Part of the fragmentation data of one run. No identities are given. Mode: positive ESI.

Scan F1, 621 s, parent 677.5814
mz: 675.4873; rel_int: 100 | mz: 395.3269; rel_int: 25 | mz: 377.3197; rel_int: 22 | mz: 378.3719; rel_int: 20 | mz: 674.5560; rel_int: 18 | mz: 677.5819; rel_int: 18 | mz: 425.1819; rel_int: 15 | mz: 397.3431; rel_int: 14 | mz: 413.3356; rel_int: 13 | mz: 396.3270; rel_int: 13 | mz: 565.3445; rel_int: 12 | mz: 378.3062; rel_int: 12 | mz: 674.4980; rel_int: 11 | mz: 663.5811; rel_int: 9 | mz: 412.1189; rel_int: 8 | mz: 511.2668; rel_int: 7 | mz: 379.3004; rel_int: 7 | mz: 551.3278; rel_int: 7 | mz: 334.2657; rel_int: 6 | mz: 263.2405; rel_int: 6 | mz: 425.3684; rel_int: 6 | mz: 359.2989; rel_int: 5 | mz: 241.0732; rel_int: 5 | mz: 311.0626; rel_int: 5 | mz: 577.5305; rel_int: 5 | mz: 465.2733; rel_int: 5 | mz: 331.3144; rel_int: 4 | mz: 490.4311; rel_int: 4

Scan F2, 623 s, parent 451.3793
mz: 451.3771; rel_int: 100 | mz: 449.3674; rel_int: 32 | mz: 448.3943; rel_int: 25 | mz: 449.4024; rel_int: 20 | mz: 259.2508; rel_int: 14 | mz: 418.1637; rel_int: 13 | mz: 219.2129; rel_int: 13 | mz: 312.3036; rel_int: 12 | mz: 448.3469; rel_int: 12 | mz: 332.3338; rel_int: 11 | mz: 283.2338; rel_int: 10 | mz: 383.4094; rel_int: 10 | mz: 204.0995; rel_int: 9 | mz: 424.4155; rel_int: 9 | mz: 400.3950; rel_int: 9 | mz: 393.3126; rel_int: 9 | mz: 301.0360; rel_int: 8 | mz: 313.2391; rel_int: 8 | mz: 449.2785; rel_int: 8 | mz: 233.2336; rel_int: 8 | mz: 363.0215; rel_int: 7 | mz: 330.3243; rel_int: 7 | mz: 435.4764; rel_int: 7 | mz: 229.1655; rel_int: 7 | mz: 289.3010; rel_int: 7 | mz: 446.4006; rel_int: 7 | mz: 399.3864; rel_int: 7 | mz: 408.4704; rel_int: 7

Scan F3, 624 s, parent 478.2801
mz: 478.2833; rel_int: 100 | mz: 446.2590; rel_int: 73 | mz: 167.9941; rel_int: 50 | mz: 476.4102; rel_int: 25 | mz: 447.2571; rel_int: 25 | mz: 458.4346; rel_int: 22 | mz: 475.3933; rel_int: 16 | mz: 448.2575; rel_int: 9 | mz: 376.3597; rel_int: 8 | mz: 459.4438; rel_int: 8 | mz: 169.0081; rel_int: 6 | mz: 283.2388; rel_int: 6 | mz: 182.0080; rel_int: 6 | mz: 418.2796; rel_int: 6 | mz: 222.1918; rel_int: 6 | mz: 225.1140; rel_int: 5 | mz: 299.0653; rel_int: 5 | mz: 377.3602; rel_int: 5 | mz: 240.1134; rel_int: 5 | mz: 362.3892; rel_int: 5 | mz: 257.2218; rel_int: 5 | mz: 168.9903; rel_int: 5 | mz: 238.2057; rel_int: 5 | mz: 428.2458; rel_int: 5 | mz: 430.2332; rel_int: 4 | mz: 461.3107; rel_int: 4 | mz: 354.3076; rel_int: 4 | mz: 209.1700; rel_int: 4

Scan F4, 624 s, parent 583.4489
mz: 247.0726; rel_int: 100 | mz: 191.0108; rel_int: 82 | mz: 367.2241; rel_int: 18 | mz: 265.0826; rel_int: 16 | mz: 248.0761; rel_int: 15 | mz: 182.1888; rel_int: 10 | mz: 369.2304; rel_int: 7 | mz: 296.3097; rel_int: 7 | mz: 548.4080; rel_int: 7 | mz: 581.4573; rel_int: 6 | mz: 580.4796; rel_int: 6 | mz: 525.3892; rel_int: 6 | mz: 391.2818; rel_int: 6 | mz: 580.5352; rel_int: 6 | mz: 207.1332; rel_int: 6 | mz: 454.2257; rel_int: 6 | mz: 350.2174; rel_int: 6 | mz: 235.1125; rel_int: 5 | mz: 200.1155; rel_int: 5 | mz: 299.2792; rel_int: 5 | mz: 471.2386; rel_int: 5 | mz: 303.1384; rel_int: 5 | mz: 451.3500; rel_int: 5 | mz: 577.0544; rel_int: 5 | mz: 300.2029; rel_int: 5 | mz: 195.0758; rel_int: 5 | mz: 250.1185; rel_int: 5 | mz: 225.2159; rel_int: 5

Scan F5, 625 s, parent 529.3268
mz: 430.2207; rel_int: 100 | mz: 451.1493; rel_int: 47 | mz: 402.2307; rel_int: 45 | mz: 431.2295; rel_int: 21 | mz: 404.2283; rel_int: 14 | mz: 526.4530; rel_int: 11 | mz: 285.1693; rel_int: 8 | mz: 432.2237; rel_int: 7 | mz: 363.2866; rel_int: 7 | mz: 526.5063; rel_int: 7 | mz: 403.2292; rel_int: 6 | mz: 392.3040; rel_int: 6 | mz: 167.9924; rel_int: 5 | mz: 292.1246; rel_int: 5 | mz: 199.1139; rel_int: 5 | mz: 428.3737; rel_int: 5 | mz: 344.3396; rel_int: 5 | mz: 278.2499; rel_int: 5 | mz: 325.2017; rel_int: 5 | mz: 225.0734; rel_int: 5 | mz: 254.1239; rel_int: 5 | mz: 194.0784; rel_int: 4 | mz: 331.1256; rel_int: 4 | mz: 395.0824; rel_int: 4 | mz: 271.2876; rel_int: 4 | mz: 433.2204; rel_int: 4 | mz: 481.4769; rel_int: 4 | mz: 512.4658; rel_int: 4

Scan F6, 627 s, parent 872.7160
mz: 309.2779; rel_int: 100 | mz: 593.2779; rel_int: 20 | mz: 310.2811; rel_int: 20 | mz: 533.2506; rel_int: 8 | mz: 594.2740; rel_int: 7 | mz: 592.2728; rel_int: 7 | mz: 534.2566; rel_int: 3 | mz: 311.2842; rel_int: 3

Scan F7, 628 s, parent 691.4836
mz: 565.3465; rel_int: 100 | mz: 551.5019; rel_int: 63 | mz: 691.4891; rel_int: 57 | mz: 327.0809; rel_int: 56 | mz: 453.2184; rel_int: 55 | mz: 439.2033; rel_int: 39 | mz: 552.5006; rel_int: 34 | mz: 579.3621; rel_int: 33 | mz: 566.3470; rel_int: 30 | mz: 689.5099; rel_int: 30 | mz: 575.5021; rel_int: 20 | mz: 580.3615; rel_int: 19 | mz: 440.2129; rel_int: 18 | mz: 239.2340; rel_int: 16 | mz: 658.4344; rel_int: 12 | mz: 454.2132; rel_int: 12 | mz: 382.4030; rel_int: 11 | mz: 688.5461; rel_int: 11 | mz: 688.5824; rel_int: 11 | mz: 576.5113; rel_int: 10 | mz: 354.2121; rel_int: 9 | mz: 581.3667; rel_int: 9 | mz: 362.3406; rel_int: 9 | mz: 567.3444; rel_int: 9 | mz: 342.2884; rel_int: 9 | mz: 177.1763; rel_int: 9 | mz: 328.0759; rel_int: 9 | mz: 448.2313; rel_int: 9

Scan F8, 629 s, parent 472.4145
mz: 284.2939; rel_int: 100 | mz: 366.3733; rel_int: 98 | mz: 367.3767; rel_int: 32 | mz: 285.2986; rel_int: 15 | mz: 469.3747; rel_int: 11 | mz: 289.2521; rel_int: 8 | mz: 195.0958; rel_int: 7 | mz: 355.3378; rel_int: 6 | mz: 470.3753; rel_int: 6 | mz: 231.2103; rel_int: 6 | mz: 470.4880; rel_int: 6 | mz: 328.0769; rel_int: 5 | mz: 362.3240; rel_int: 5 | mz: 276.2325; rel_int: 5 | mz: 191.1792; rel_int: 5 | mz: 206.1652; rel_int: 5 | mz: 297.1613; rel_int: 4 | mz: 167.9916; rel_int: 4 | mz: 421.3748; rel_int: 4 | mz: 299.2703; rel_int: 4 | mz: 336.3186; rel_int: 4 | mz: 368.3721; rel_int: 4 | mz: 241.1688; rel_int: 4 | mz: 243.2158; rel_int: 4 | mz: 259.1521; rel_int: 4 | mz: 182.1532; rel_int: 4 | mz: 388.3172; rel_int: 4 | mz: 288.2727; rel_int: 4

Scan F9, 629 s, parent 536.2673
mz: 295.2089; rel_int: 100 | mz: 296.2113; rel_int: 30 | mz: 369.2851; rel_int: 13 | mz: 225.1287; rel_int: 13 | mz: 313.2189; rel_int: 12 | mz: 516.3327; rel_int: 10 | mz: 534.3278; rel_int: 8 | mz: 533.3352; rel_int: 8 | mz: 534.5138; rel_int: 7 | mz: 282.2796; rel_int: 7 | mz: 261.2184; rel_int: 7 | mz: 452.1685; rel_int: 6 | mz: 451.1481; rel_int: 5 | mz: 533.4715; rel_int: 5 | mz: 239.1480; rel_int: 5 | mz: 518.3337; rel_int: 4 | mz: 167.9906; rel_int: 4 | mz: 370.2798; rel_int: 4 | mz: 297.2059; rel_int: 3 | mz: 277.2088; rel_int: 3 | mz: 533.4194; rel_int: 3 | mz: 283.2823; rel_int: 3 | mz: 296.0810; rel_int: 3 | mz: 252.2301; rel_int: 3 | mz: 517.4237; rel_int: 3 | mz: 483.4785; rel_int: 3 | mz: 534.4241; rel_int: 3 | mz: 241.1445; rel_int: 3

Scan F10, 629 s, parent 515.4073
mz: 515.4055; rel_int: 100 | mz: 483.3799; rel_int: 89 | mz: 484.3840; rel_int: 34 | mz: 485.3880; rel_int: 4

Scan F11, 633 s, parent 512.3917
mz: 483.3806; rel_int: 100 | mz: 207.1179; rel_int: 52 | mz: 295.1667; rel_int: 39 | mz: 296.1746; rel_int: 21 | mz: 432.3850; rel_int: 13 | mz: 344.3298; rel_int: 13 | mz: 244.2271; rel_int: 13 | mz: 373.2260; rel_int: 12 | mz: 320.1269; rel_int: 10 | mz: 379.2862; rel_int: 10 | mz: 495.5122; rel_int: 9 | mz: 434.4055; rel_int: 9 | mz: 492.4426; rel_int: 9 | mz: 254.2499; rel_int: 9 | mz: 385.3654; rel_int: 9 | mz: 261.2206; rel_int: 8 | mz: 260.0156; rel_int: 8 | mz: 233.0908; rel_int: 8 | mz: 282.2738; rel_int: 8 | mz: 225.2050; rel_int: 8 | mz: 495.3460; rel_int: 8 | mz: 402.2051; rel_int: 7 | mz: 509.4524; rel_int: 7 | mz: 509.5386; rel_int: 7 | mz: 366.2479; rel_int: 7 | mz: 474.3777; rel_int: 7 | mz: 510.5015; rel_int: 7 | mz: 311.0988; rel_int: 7

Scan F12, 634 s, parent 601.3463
mz: 432.2412; rel_int: 100 | mz: 601.3431; rel_int: 93 | mz: 433.2404; rel_int: 37 | mz: 459.2499; rel_int: 32 | mz: 434.2327; rel_int: 25 | mz: 382.2523; rel_int: 23 | mz: 257.2270; rel_int: 19 | mz: 541.3445; rel_int: 16 | mz: 460.2565; rel_int: 15 | mz: 189.1634; rel_int: 14 | mz: 462.2306; rel_int: 13 | mz: 569.3099; rel_int: 13 | mz: 568.4335; rel_int: 12 | mz: 388.2468; rel_int: 12 | mz: 196.1762; rel_int: 11 | mz: 545.4960; rel_int: 11 | mz: 249.0076; rel_int: 10 | mz: 599.4536; rel_int: 10 | mz: 191.0858; rel_int: 10 | mz: 599.5189; rel_int: 10 | mz: 237.1380; rel_int: 10 | mz: 373.2671; rel_int: 10 | mz: 449.2828; rel_int: 9 | mz: 475.4195; rel_int: 9 | mz: 434.3482; rel_int: 9 | mz: 237.1855; rel_int: 9 | mz: 321.1672; rel_int: 9 | mz: 509.3761; rel_int: 9

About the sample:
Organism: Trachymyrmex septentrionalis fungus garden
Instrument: maXis
Study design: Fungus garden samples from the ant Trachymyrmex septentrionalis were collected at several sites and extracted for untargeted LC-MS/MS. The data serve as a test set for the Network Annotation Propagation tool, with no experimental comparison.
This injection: method: C18 reversed phase, ESI, maXis Q-TOF; material: fungus garden; extract: dichloromethane/methanol
Study: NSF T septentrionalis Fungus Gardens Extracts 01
